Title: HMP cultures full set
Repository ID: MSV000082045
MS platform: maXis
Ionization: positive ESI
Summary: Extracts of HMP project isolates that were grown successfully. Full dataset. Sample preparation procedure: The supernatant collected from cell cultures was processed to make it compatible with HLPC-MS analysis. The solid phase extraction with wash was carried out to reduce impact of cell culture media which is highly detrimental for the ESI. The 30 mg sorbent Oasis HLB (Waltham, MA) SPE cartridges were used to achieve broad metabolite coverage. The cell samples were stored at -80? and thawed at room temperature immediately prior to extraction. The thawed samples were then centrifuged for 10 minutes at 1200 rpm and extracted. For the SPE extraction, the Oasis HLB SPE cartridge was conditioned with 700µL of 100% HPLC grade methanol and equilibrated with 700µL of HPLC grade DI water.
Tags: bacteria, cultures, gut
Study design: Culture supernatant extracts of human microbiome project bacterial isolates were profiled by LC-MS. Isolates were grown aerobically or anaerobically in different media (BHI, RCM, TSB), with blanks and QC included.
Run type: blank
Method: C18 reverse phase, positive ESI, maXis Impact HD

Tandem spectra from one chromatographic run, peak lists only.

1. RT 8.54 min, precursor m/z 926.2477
        Mass       I(rel)
    924.0154           41
    923.0115          415
    922.0104         1000
    791.0029           39
    789.9896          144
    677.9804           64
    565.9626           52
    429.0878           38
    371.1034          127
    359.0287           46
    356.0709           45
    355.0701          139
    321.9289           50
    299.0628           90
    285.0110           53
    247.9306          114
    229.9241           83
    223.0636           97

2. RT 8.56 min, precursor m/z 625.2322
        Mass       I(rel)
    625.2358         1000
    623.2717           81
    623.0405           47
    622.0298           80
    621.9869           33
    475.0028           20
    385.9514           23
    371.1021           33
    355.0637           25
    326.9669           20
    284.8165           20
    225.0424           54
    223.0641           20
    190.9035           45
    167.9353           21
    167.0544           39
    149.0443           37
     99.0781           31

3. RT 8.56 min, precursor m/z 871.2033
        Mass       I(rel)
    871.1993         1000
    869.2457          149
    867.2843           49
    431.0874           66
    429.0916           48
    374.1035           60
    372.0966           72
    371.0997          158
    359.0432           45
    355.0732          103
    287.0053           54
    285.0079           71
    283.0490           49
    281.0429           49
    265.0154           68
    237.0793          173
    226.0421           58
    167.0557           43

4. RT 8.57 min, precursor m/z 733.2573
        Mass       I(rel)
    733.2602         1000
    730.2380          129
    595.1159           65
    509.0676           90
    491.0643          155
    490.0576          118
    477.0060           72
    420.9934          175
    419.9872          111
    418.9978          116
    402.9806          131
    401.9960          170
    400.9760          116
    385.9624           66
    184.8864           85
    168.0638           87
    149.0429           65
    148.0659           65

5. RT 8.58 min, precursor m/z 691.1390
        Mass       I(rel)
    691.1375         1000
    689.2307          125
    431.0900           32
    372.0999           37
    371.1009           38
    357.0708           43
    356.0672           37
    355.0686           43
    301.0598           34
    300.0652           52
    299.0599           44
    297.0825           32
    287.0107           36
    283.0451           27
    227.0336           34
    226.0424           42
    225.0439           68
    223.0639           51

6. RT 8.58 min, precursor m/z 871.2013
        Mass       I(rel)
    871.2011         1000
    869.2445          130
    445.1172           45
    429.0858           69
    373.0971           95
    372.1008           90
    371.1017          129
    359.0915           39
    359.0192           43
    357.0609           51
    356.0687           73
    355.0677           81
    301.0600           41
    299.0624          132
    285.0105           67
    281.0525           38
    237.0837           57
    167.0547           73

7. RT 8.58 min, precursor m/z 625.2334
        Mass       I(rel)
    625.2333         1000
    623.2717           53
    623.0399           45
    622.2652           45
    622.0276          106
    539.5334           31
    400.9772           63
    374.0334           32
    372.0732           27
    353.9577           27
    285.0092           37
    284.8234           39
    267.9947           29
    225.0399           47
    190.9020           36
    163.0607           51
    150.0462           28
    149.0399           77

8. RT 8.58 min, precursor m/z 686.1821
        Mass       I(rel)
    429.0895          267
    372.1033          154
    371.1004          589
    356.0704          198
    355.0708          562
    344.9789          113
    300.0605          189
    299.0620          797
    297.0824          390
    285.0092          228
    283.0320          126
    281.0501          324
    266.9985          174
    226.0429          210
    225.0425         1000
    224.0642          129
    223.0632          739
    207.0318          302

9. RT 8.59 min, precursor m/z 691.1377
        Mass       I(rel)
    691.1376         1000
    689.2308           35
    431.0868           23
    373.0985           31
    372.1028           18
    371.1022           20
    357.0684           35
    356.0726           25
    355.0692           28
    301.0585           19
    300.0615           24
    299.0653           29
    298.0824           18
    297.0818           25
    226.0423           19
    225.0430           40
    224.0632           20
    223.0625           42

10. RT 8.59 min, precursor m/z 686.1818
        Mass       I(rel)
    429.0887          269
    372.1028          231
    371.1013          660
    356.0703          283
    355.0685          805
    300.0618          239
    299.0624          998
    298.0844          140
    297.0820          493
    285.0106          269
    283.0335          123
    281.0506          344
    267.0001          201
    226.0436          211
    225.0428         1000
    224.0640          273
    223.0631          893
    207.0320          392

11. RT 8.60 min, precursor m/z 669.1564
        Mass       I(rel)
    429.0869          135
    372.1020          134
    371.1000          516
    357.0697          202
    356.0705          324
    355.0708         1000
    300.0602          257
    299.0612          928
    297.0835          237
    286.0110          117
    285.0111          421
    281.0510          353
    266.9997          393
    248.9882          141
    226.0431          231
    225.0424          850
    223.0641          445
    207.0325          312

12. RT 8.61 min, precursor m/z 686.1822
        Mass       I(rel)
    429.0881          312
    373.0982          150
    372.1015          258
    371.1011          721
    356.0697          246
    355.0704          849
    300.0614          189
    299.0619          921
    297.0823          532
    285.0099          235
    283.0304          160
    281.0507          323
    266.9996          204
    226.0444          179
    225.0431         1000
    224.0651          166
    223.0633          838
    207.0322          377

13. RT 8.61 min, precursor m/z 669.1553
        Mass       I(rel)
    429.0887          151
    372.1030          158
    371.1000          381
    357.0684          139
    356.0708          292
    355.0695         1000
    300.0634          183
    299.0617          659
    297.0820          224
    285.0106          342
    283.0307          131
    281.0505          309
    266.9993          274
    226.0438          110
    225.0427          608
    223.0638          365
    207.0310          195
    191.0007          102

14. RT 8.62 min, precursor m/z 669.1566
        Mass       I(rel)
    429.0891          138
    372.1013          157
    371.1013          511
    357.0682          170
    356.0718          307
    355.0703         1000
    300.0612          132
    299.0619          720
    297.0823          185
    285.0090          340
    283.0318          104
    281.0508          224
    268.9793          178
    266.9991          235
    226.0433          110
    225.0422          497
    223.0642          306
    207.0323          192

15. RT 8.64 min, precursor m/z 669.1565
        Mass       I(rel)
    429.0892          175
    373.0955          111
    372.1019          180
    371.1019          581
    359.0273           99
    357.0686          163
    356.0701          313
    355.0700         1000
    300.0636          124
    299.0619          495
    297.0841          130
    285.0097          371
    281.0511          172
    268.9789          103
    266.9994          222
    225.0425          385
    223.0634          251
    207.0322          158

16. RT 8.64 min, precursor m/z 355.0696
        Mass       I(rel)
    355.0671         1000
    298.0570           79
    294.9564           75
    294.1104           61
    288.0078           57
    287.0090           59
    286.1748           77
    286.0118          133
    285.0098          838
    269.9756           65
    268.9847          154
    267.0243           61
    266.9960          127
    253.0171           65
    252.9581           59
    250.9666          125
    197.0012           57
     91.0562          176

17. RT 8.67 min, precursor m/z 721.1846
        Mass       I(rel)
    721.1841         1000
    431.0876           74
    430.0886           42
    373.0988           82
    372.1025           49
    371.1013           65
    357.0674           55
    356.0710           57
    355.0710           70
    301.0612           44
    300.0616           47
    299.0630           74
    285.0101           62
    239.0760           70
    238.0796           72
    237.0788          171
    225.0438           90
    223.0633           54

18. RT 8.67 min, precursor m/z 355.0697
        Mass       I(rel)
    355.0707         1000
    294.9648           27
    288.0157           25
    286.9952           42
    286.0058           74
    285.0091          445
    278.9757           35
    269.9740           37
    268.9803          212
    267.0045           64
    261.0321           25
    252.9618           36
    250.9712           24
    241.9523           24
    240.9462           34
    214.9863           24
    178.9683           37
     91.0562           47

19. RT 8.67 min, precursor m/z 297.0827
        Mass       I(rel)
    284.0259          199
    283.0287         1000
    282.0488          344
    281.0485          630
    267.9975          306
    267.0013          908
    265.0179          573
    249.9875          171
    248.9872          402
    228.9990          193
    227.0250          199
    226.0413          242
    225.0406          711
    211.0001          131
    209.0104          550
    207.0303          203
    205.0148          158
    190.9998          341

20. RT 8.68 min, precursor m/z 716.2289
        Mass       I(rel)
    445.1200          303
    430.0895          210
    429.0880          576
    372.1022          300
    371.1005          805
    359.0280          230
    356.0702          214
    355.0695          595
    299.0611          446
    297.0837          171
    285.0094          309
    281.0508          184
    267.0002          227
    238.0801          206
    237.0790         1000
    225.0427          342
    223.0632          303
    207.0313          140

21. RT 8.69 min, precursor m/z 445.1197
        Mass       I(rel)
    430.0879           67
    429.0886          297
    361.0294          166
    360.0266          240
    359.0272         1000
    355.0681          105
    342.9972           67
    341.0174          117
    299.0621           69
    285.0109           76
    226.0432           62
    225.0436          361
    223.0625          162
    207.0310           76
    167.0540          153
    149.0428          272
    147.0685           64
     91.0582          127

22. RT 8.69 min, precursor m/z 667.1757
        Mass       I(rel)
    431.0869          158
    430.0898          322
    429.0884          837
    371.1013          277
    360.0281          141
    359.0284          576
    357.0682          142
    356.0703          311
    355.0699         1000
    299.0614          441
    297.0825          151
    285.0099          191
    281.0507          134
    239.0954          233
    225.0428          426
    223.0636          251
    207.0320          141
    149.0440          146

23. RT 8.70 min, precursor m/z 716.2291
        Mass       I(rel)
    445.1189          209
    430.0873          135
    429.0895          348
    372.1016          195
    371.1007          559
    359.0269          242
    356.0722          168
    355.0692          550
    299.0617          476
    285.0083          285
    281.0516          207
    266.9993          177
    238.0786          195
    237.0793         1000
    225.0436          409
    223.0636          362
    207.0338          145
    149.0450          139

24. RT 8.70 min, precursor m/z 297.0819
        Mass       I(rel)
    285.0112          190
    284.0321          253
    283.0330         1000
    281.0568          197
    266.9987          570
    265.0209          225
    229.0011          155
    227.0419          218
    226.0748          155
    226.0509          162
    225.0459          578
    223.0178          204
    218.9402          155
    209.0148          268
    197.1667          169
    194.9946          303
    171.0986          176
    158.9980          134

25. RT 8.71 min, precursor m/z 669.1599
        Mass       I(rel)
    431.0885          219
    430.0880          242
    429.0876          659
    371.1017          317
    359.0286          392
    357.0676          169
    356.0704          358
    355.0693         1000
    300.0633          135
    299.0625          588
    285.0106          184
    281.0508          188
    266.9998          151
    239.0958          186
    226.0436          151
    225.0422          530
    223.0627          254
    149.0441          160

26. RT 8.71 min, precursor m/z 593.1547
        Mass       I(rel)
    503.1002          232
    429.0843          277
    415.0478          277
    359.0360          260
    356.0715          262
    355.0670          809
    345.9733          189
    344.9700          338
    299.0608         1000
    281.0491          315
    266.9984          194
    239.0948          343
    225.0413          370
    223.0630          323
    221.0900          239
    207.0284          254
    167.0550          438
    149.0454          685

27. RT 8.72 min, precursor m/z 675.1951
        Mass       I(rel)
    675.1956         1000
    673.1810          215
    672.2205          116
    372.1002           86
    359.0647          105
    358.0691          220
    357.0610           80
    356.0698          130
    342.7752           94
    301.0565          153
    300.0575          104
    299.0599          149
    286.0130          127
    283.0436           98
    265.0196           88
    239.0958          112
    227.0410          123
    225.0567          104

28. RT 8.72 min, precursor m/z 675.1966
        Mass       I(rel)
    675.1984         1000
    673.2288           66
    673.1778           98
    506.1006           45
    431.0903           38
    361.0292           45
    358.0628           48
    357.0670           49
    355.0676           60
    301.0549           92
    300.0629           71
    299.0578          124
    283.0447           39
    268.9911           46
    265.0228           36
    227.0397           50
    226.0439           45
    225.0455           40

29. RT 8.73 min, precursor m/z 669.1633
        Mass       I(rel)
    503.1105          232
    430.0924          261
    429.0886          610
    371.1016          340
    359.0264          613
    357.0676          230
    356.0648          427
    355.0703          957
    300.0604          211
    299.0600          817
    286.0105          211
    285.0075          479
    281.0487          315
    266.9999          538
    225.0435         1000
    207.0277          305
    167.0531          347
    149.0427          289

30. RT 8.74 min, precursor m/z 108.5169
        Mass       I(rel)
     98.0086         1000
     87.0040          688

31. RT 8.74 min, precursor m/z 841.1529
        Mass       I(rel)
    841.1548         1000
    839.2490           42
    837.1989           32
    565.0736           48
    431.0794           39
    402.9795           38
    371.0945           32
    356.0699           50
    355.0696           55
    344.9763           34
    299.0605           89
    239.0950           40
    226.0388           38
    225.0425           82
    223.0623           58
    168.0511           37
    167.0553           37
    149.0469           43

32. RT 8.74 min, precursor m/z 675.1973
        Mass       I(rel)
    675.1980         1000
    673.2243           93
    673.1675           43
    672.2285          102
    505.1029          109
    359.0272           41
    358.0703           80
    357.0715           91
    344.9741           69
    343.0105           65
    301.0655           82
    300.0632           60
    299.0627           84
    287.0126           68
    283.0313           64
    269.0044           42
    227.0393           52
     80.9484           50

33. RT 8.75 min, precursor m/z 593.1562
        Mass       I(rel)
    505.1054          200
    503.1103          706
    429.0860          200
    417.0410          165
    416.0348          155
    415.0384          422
    359.0261          200
    357.0673          155
    355.0663          524
    344.9779          202
    299.0604         1000
    283.0345          162
    239.0929          376
    225.0406          299
    223.0628          234
    167.0584          406
    149.0437          446
    147.0664          158

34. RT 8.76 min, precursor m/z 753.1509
        Mass       I(rel)
    753.1514         1000
    751.2195           30
    750.2375           85
    749.2353           69
    373.0912           25
    371.0992           30
    361.0219           35
    356.0714           46
    300.0602           42
    299.0568           52
    297.0822           28
    284.8138           27
    281.0557           25
    237.0796           65
    227.0402           36
    225.0472           36
    223.0662           38
    211.0087           25

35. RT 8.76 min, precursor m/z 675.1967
        Mass       I(rel)
    675.1962         1000
    673.2333          135
    673.1598          225
    672.2479           58
    672.1659          301
    671.1733           64
    658.5358           57
    431.0872          105
    357.0600           96
    346.9752           92
    301.0586           83
    300.0625          134
    299.0572           74
    285.0125           59
    284.0454           58
    266.9894           71
    207.0305           84
    149.0488           60

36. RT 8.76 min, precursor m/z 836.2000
        Mass       I(rel)
    579.0929          307
    564.0757          704
    563.0723          460
    489.0582          453
    419.9929          324
    418.9974          394
    400.9852          397
    371.0989          463
    355.0652          752
    299.0634         1000
    286.0119          362
    285.0084          362
    267.0016          313
    225.0424          763
    223.0590          582
    207.0301          449
    167.0555          568
    149.0430          380

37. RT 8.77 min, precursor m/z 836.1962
        Mass       I(rel)
    653.1276          370
    579.1118          394
    564.0754          576
    563.0689          572
    505.0855          409
    489.0564          536
    418.9966          415
    415.0344          372
    400.9844          457
    371.1032          587
    356.0699          409
    355.0685         1000
    344.9746          370
    299.0620          756
    281.0507          365
    225.0428          952
    223.0643          534
    147.0662          426

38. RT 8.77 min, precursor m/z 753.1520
        Mass       I(rel)
    753.1544         1000
    751.2290          199
    751.1514          130
    750.2365          178
    749.2246          164
    418.9984          154
    415.0381          134
    373.0995          127
    285.0117          158
    283.8296          127
    265.0188          127
    238.0540          120
    237.0953          106
    237.0731          158
    225.0446          106
    149.0452          175
    101.0702           96
     87.9787          110

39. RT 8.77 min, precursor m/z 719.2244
        Mass       I(rel)
    719.2230         1000
    717.2546           92
    716.2519          105
    371.1087           60
    356.0718           95
    355.0737           48
    311.0931           46
    301.0570           88
    299.0602          118
    297.0968           47
    287.0082           52
    281.0488           45
    238.0744           51
    237.0816           51
    225.0427          112
    223.0631           74
    207.0340           80
    167.0563           46

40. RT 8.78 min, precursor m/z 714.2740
        Mass       I(rel)
    506.0909          293
    505.0867          222
    415.0426          220
    371.1082          210
    359.0257          149
    356.0680          157
    355.0686          944
    300.0626          263
    299.0636          848
    297.0837          265
    285.0128          357
    283.0313          227
    281.0539          270
    266.9981          419
    237.0766          142
    225.0420         1000
    223.0651          612
    207.0322          168

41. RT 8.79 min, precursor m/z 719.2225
        Mass       I(rel)
    719.2212         1000
    717.2539           53
    716.2462           39
    447.1108           40
    431.0733           45
    429.0857           45
    357.0665           53
    356.0718           60
    355.0735           55
    300.0609           84
    299.0607          155
    298.0880           49
    281.0523           44
    267.0001          125
    237.0747           46
    225.0445          111
    224.0611           84
    223.0618           38

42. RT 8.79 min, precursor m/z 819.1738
        Mass       I(rel)
    418.9955          226
    415.0394          251
    359.0294          282
    357.0687          237
    356.0726          412
    355.0701         1000
    301.0575          188
    300.0627          271
    299.0619          657
    285.0105          246
    281.0484          217
    240.0966          181
    239.0958          522
    225.0426          383
    221.0853          180
    167.0546          352
    149.0437          504
    147.0653          234

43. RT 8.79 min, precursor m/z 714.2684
        Mass       I(rel)
    505.0871          461
    489.0583          288
    429.0836          250
    418.9989          248
    373.0807          215
    356.0710          284
    355.0696          964
    300.0659          371
    299.0632         1000
    297.0810          570
    281.0502          255
    266.9980          444
    239.0960          265
    226.0428          248
    225.0397          612
    223.0662          319
    207.0294          222
    149.0420          244

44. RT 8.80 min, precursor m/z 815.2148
        Mass       I(rel)
    429.0887          166
    415.0359          129
    359.0292          153
    357.0681          139
    356.0705          289
    355.0705         1000
    344.9774          116
    300.0627          127
    299.0620          663
    285.0096          252
    281.0520          200
    266.9984          117
    239.0953          444
    225.0434          245
    221.0852          186
    167.0551          185
    149.0448          286
    147.0654          142

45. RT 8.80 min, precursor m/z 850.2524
        Mass       I(rel)
    446.1217          166
    445.1202          394
    429.0887          265
    373.0982          192
    372.1012          295
    371.1009         1000
    359.0291          260
    356.0709          229
    355.0703          769
    300.0633          171
    299.0614          566
    297.0813          171
    285.0095          390
    281.0504          233
    266.9992          264
    225.0437          449
    223.0634          319
    207.0320          232

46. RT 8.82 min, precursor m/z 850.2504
        Mass       I(rel)
    446.1200          163
    445.1197          417
    429.0872          238
    373.0984          160
    372.1010          338
    371.1012         1000
    359.0278          295
    356.0711          235
    355.0697          751
    300.0618          167
    299.0617          689
    297.0818          211
    285.0092          452
    281.0505          299
    266.9988          341
    225.0430          502
    223.0635          348
    207.0324          217

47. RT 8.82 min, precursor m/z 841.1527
        Mass       I(rel)
    841.1537         1000
    839.2261          156
    838.2733           73
    838.2319           52
    837.3010           78
    837.2222           76
    565.0696           45
    447.1202           44
    373.1083           44
    357.0654           90
    355.0699           73
    299.0643           90
    265.0258           57
    248.9923           55
    239.0981           48
    227.0378           58
    225.0435           54
    149.0418           77

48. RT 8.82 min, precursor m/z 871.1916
        Mass       I(rel)
    871.1863         1000
    869.2435          129
    541.1240          119
    429.0970          139
    415.0354          104
    369.1265           79
    359.0307          130
    356.0712          251
    355.0697          459
    299.0608          434
    285.0096          100
    283.0346          101
    281.0491          111
    239.0942          211
    221.0841           91
    167.0566           81
    149.0440          124
    147.0637          168

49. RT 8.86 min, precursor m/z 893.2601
        Mass       I(rel)
    503.1039          164
    445.1207          379
    429.0889          231
    372.1014          198
    371.1003          628
    359.0277          396
    356.0714          233
    355.0706         1000
    300.0619          164
    299.0633          508
    285.0094          293
    281.0504          187
    266.9999          212
    239.0968          232
    225.0426          236
    223.0623          299
    167.0546          176
    149.0449          175

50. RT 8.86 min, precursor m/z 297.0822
        Mass       I(rel)
    283.0343          620
    281.0488         1000
    280.1674          240
    267.0031          264
    266.0214          314
    265.0220          893
    248.9881          355
    246.9841          273
    232.9784          174
    228.9967          215
    225.0437          405
    223.8216          248
    210.0141          174
    209.0159          496
    207.0300          413
    191.0005          488
    151.1594          198
    115.9665          223

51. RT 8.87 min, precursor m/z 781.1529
        Mass       I(rel)
    781.1516         1000
    779.2417           26
    779.1906           42
    778.2075           22
    777.2126           27
    521.1072           27
    520.1038           33
    446.0830           22
    373.1043           19
    372.0983           30
    371.1007           23
    356.0695           20
    355.0700           29
    299.0640           53
    281.0506           23
    223.0688           20
    181.0716           19
    167.0618           23

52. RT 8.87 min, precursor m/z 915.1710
        Mass       I(rel)
    915.1707         1000
    913.2706          289
    858.1960          119
    857.2004          427
    856.2042          456
    855.2084          676
    789.9922          125
    677.9760          120
    321.9314          120
    250.9122          100
    248.9144          115
    247.9342          211
    243.9442           89
    240.0925           91
    229.9234          169
    223.0647          108
     87.0533          164
     80.9483          115

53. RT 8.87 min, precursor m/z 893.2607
        Mass       I(rel)
    445.1187          326
    373.1066          204
    371.1063          448
    359.0293          507
    356.0797          314
    355.0688         1000
    300.0600          215
    299.0626          550
    297.0803          204
    285.0123          538
    281.0516          297
    267.0022          487
    239.0922          213
    225.0424          442
    223.0647          564
    207.0293          266
    167.0548          329
    147.0646          303

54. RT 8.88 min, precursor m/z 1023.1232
        Mass       I(rel)
   1021.4037           36
   1021.2347           65
   1021.1469           32
   1019.2542           53
    891.1373           30
    860.8230           35
    859.1996          160
    858.2071          268
    857.2089          615
    856.5430           36
    856.2088          816
    855.2058         1000
    697.0671           32
    564.0630           30
     75.0455           30

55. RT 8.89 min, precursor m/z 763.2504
        Mass       I(rel)
    763.2492         1000
    761.2547          264
    760.2603          329
    759.2551          163
    581.1019          143
    445.1218           93
    430.0875           73
    429.0914          129
    373.0955          131
    372.1022          167
    371.0997          356
    356.0673           90
    355.0708          201
    299.0637          173
    297.0829           72
    285.0093          129
    225.0428          177
    223.0646          142

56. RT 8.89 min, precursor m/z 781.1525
        Mass       I(rel)
    781.1529         1000
    779.1787          128
    778.2238           49
    777.2328           51
    777.2023           54
    729.1331           79
    713.0973           52
    519.1071           51
    373.1013           52
    372.0750           45
    359.0084           60
    355.0651           64
    344.9775           80
    301.0640           64
    300.0598           61
    299.0610          113
    225.0440          113
    167.0550           45

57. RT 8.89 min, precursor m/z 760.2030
        Mass       I(rel)
    579.1049         1000
    563.0811          380
    489.0565          510
    418.9938          297
    402.9730          340
    400.9858          493
    372.1037          404
    371.1005          756
    359.0335          361
    356.0681          306
    355.0722          785
    300.0611          382
    299.0620          862
    285.0102          801
    281.0512          333
    225.0445          894
    223.0623          488
    149.0430          522

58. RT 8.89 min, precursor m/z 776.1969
        Mass       I(rel)
    773.2844          936
    637.0878          553
    520.0999          542
    490.0542          489
    489.0562          500
    478.9643          670
    445.0977          670
    419.0055          585
    400.9851          511
    356.0680          521
    355.0674          649
    299.0589          766
    285.0106          681
    269.9841          596
    239.0948          830
    225.0459         1000
    223.0647          670
    149.0416          947

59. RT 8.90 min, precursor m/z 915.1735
        Mass       I(rel)
    915.1717         1000
    913.2517           68
    911.2600           38
    858.2068           40
    857.2065           78
    856.2090           58
    855.2141           65
    789.9994           58
    677.9755           32
    655.1248           41
    580.1062           36
    373.0975           37
    371.1024           61
    355.0683           32
    299.0583           36
    281.0509           35
    247.9315           80
    229.9242           48

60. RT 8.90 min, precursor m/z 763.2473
        Mass       I(rel)
    763.2525         1000
    761.2496          232
    760.2581          288
    759.2631          146
    581.1202           84
    565.0719           81
    491.0466           84
    429.0925          125
    418.9928           91
    373.0854           78
    372.1028          120
    371.1005          195
    355.0668          118
    300.0658           90
    299.0604          167
    225.0417          104
    223.0590           79
    149.0473           90
